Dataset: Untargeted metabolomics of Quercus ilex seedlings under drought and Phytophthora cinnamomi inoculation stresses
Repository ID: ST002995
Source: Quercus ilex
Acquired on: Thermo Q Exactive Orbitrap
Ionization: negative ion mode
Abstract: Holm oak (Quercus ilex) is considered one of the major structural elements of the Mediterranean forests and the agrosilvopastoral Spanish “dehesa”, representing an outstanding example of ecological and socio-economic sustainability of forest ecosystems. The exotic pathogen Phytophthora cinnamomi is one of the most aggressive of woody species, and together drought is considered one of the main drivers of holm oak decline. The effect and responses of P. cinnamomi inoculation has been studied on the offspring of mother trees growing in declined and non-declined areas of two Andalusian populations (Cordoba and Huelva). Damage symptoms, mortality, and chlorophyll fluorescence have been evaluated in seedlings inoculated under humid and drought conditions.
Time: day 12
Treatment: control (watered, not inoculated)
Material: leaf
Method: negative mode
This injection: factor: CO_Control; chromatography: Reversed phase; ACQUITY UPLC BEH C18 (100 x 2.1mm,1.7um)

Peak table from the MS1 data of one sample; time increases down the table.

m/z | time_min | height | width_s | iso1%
101.9336 | 6.75 | 1.6e6 | 15 | -
599.2339 | 6.75 | 1.2e6 | 3 | 31
130.9440 | 6.75 | 6.4e6 | 11 | -
509.2234 | 6.75 | 2.1e6 | 4 | 32
553.1560 | 6.75 | 8.1e5 | 3 | 28
471.1294 | 6.76 | 3.3e6 | 3 | 26
531.1717 | 6.76 | 9.7e5 | 3 | 29
645.2736 | 6.76 | 4.3e6 | 3 | 32
445.2442 | 6.76 | 3.2e6 | 3 | 28
551.1765 | 6.76 | 1.2e6 | 3 | 30
585.1226 | 6.76 | 1.1e6 | 2 | 25
519.1138 | 6.76 | 9.8e5 | 3 | 29
384.9349 | 6.77 | 4.6e6 | 15 | 9
597.1246 | 6.77 | 3.2e6 | 3 | 30
609.2185 | 6.77 | 1.8e6 | 3 | 33
415.1972 | 6.77 | 1.8e6 | 3 | 20
629.2576 | 6.77 | 1.2e6 | 3 | 27
711.1173 | 6.77 | 1.1e6 | 2 | 36
431.1920 | 6.77 | 3.6e6 | 3 | 23
489.1767 | 6.77 | 3.2e6 | 3 | 26
585.1800 | 6.77 | 3.2e6 | 3 | 27
585.2346 | 6.77 | 2.8e6 | 3 | 32
517.2279 | 6.77 | 2.1e6 | 7 | 34
495.1621 | 6.77 | 1.8e6 | 3 | 30
621.2161 | 6.77 | 1.5e6 | 3 | 34
603.1690 | 6.77 | 1.3e6 | 2 | 38
569.1639 | 6.77 | 9.8e5 | 2 | 30
667.2394 | 6.77 | 9.7e5 | 2 | 31
520.9094 | 6.77 | 8.9e5 | 8 | -
553.2287 | 6.78 | 4.5e6 | 3 | 27
463.2184 | 6.78 | 2.8e6 | 5 | 22
535.2388 | 6.78 | 2.0e6 | 4 | 26
581.1868 | 6.78 | 2.0e6 | 3 | 35
509.2023 | 6.78 | 9.6e5 | 3 | 33
511.2391 | 6.78 | 2.8e6 | 5 | 25
212.9107 | 6.78 | 1.5e6 | 15 | -
527.2124 | 6.78 | 9.2e5 | 3 | 28
443.2284 | 6.78 | 8.5e5 | 6 | -
585.1586 | 6.79 | 4.8e6 | 3 | 34
531.2234 | 6.79 | 4.1e6 | 3 | 30
